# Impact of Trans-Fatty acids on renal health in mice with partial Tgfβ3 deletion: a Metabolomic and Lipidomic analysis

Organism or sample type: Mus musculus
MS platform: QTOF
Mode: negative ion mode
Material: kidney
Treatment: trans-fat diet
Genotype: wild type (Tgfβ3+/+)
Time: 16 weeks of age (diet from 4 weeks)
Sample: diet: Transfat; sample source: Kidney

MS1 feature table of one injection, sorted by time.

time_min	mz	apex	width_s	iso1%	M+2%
2.68	417.212	3.0e3	14	23	-
2.70	597.305	2.4e3	9	45	-
2.70	244.973	1.2e3	54	-	-
2.70	753.240	9.4e2	11	-	-
2.70	444.021	9.3e2	33	-	-
2.72	502.294	2.3e3	10	-	-
2.72	606.319	1.9e3	11	-	-
2.72	676.305	1.1e3	10	-	-
2.72	283.008	9.5e2	73	-	-
2.73	640.256	1.6e3	12	36	-
2.73	671.276	1.5e3	9	-	-
2.73	180.919	1.4e3	167	-	-
2.73	1035.663	9.9e2	8	-	-
2.73	311.962	9.4e2	188	-	-
2.73	256.934	9.2e2	19	-	-
2.75	685.254	2.3e3	13	57	-
2.75	409.237	1.7e3	17	-	-
2.75	447.253	1.5e3	9	-	-
2.75	524.336	1.4e3	21	37	-
2.75	225.004	1.1e3	96	-	-
2.75	433.966	1.0e3	196	-	-
2.80	256.012	1.1e3	82	-	-
2.80	530.316	1.0e3	11	-	-
2.82	460.283	3.0e3	16	-	-
2.83	235.925	1.9e3	36	-	-
2.83	367.231	1.4e3	26	-	-
2.85	226.998	3.0e3	174	-	-
2.88	795.952	1.2e3	198	-	-
2.90	594.341	1.7e3	11	42	-
2.90	615.350	1.6e3	12	-	-
2.90	319.232	1.5e3	12	-	-
2.90	114.949	9.2e2	285	-	-
2.92	522.192	4.2e3	7	26	-
2.92	528.308	2.3e3	9	-	-
2.92	423.274	1.5e3	7	-	-
2.93	608.356	3.4e3	16	40	-
2.95	391.226	4.0e3	11	27	-
2.95	578.218	1.9e3	15	36	-
2.95	576.269	1.5e3	14	38	-
2.95	461.287	1.0e3	20	-	-
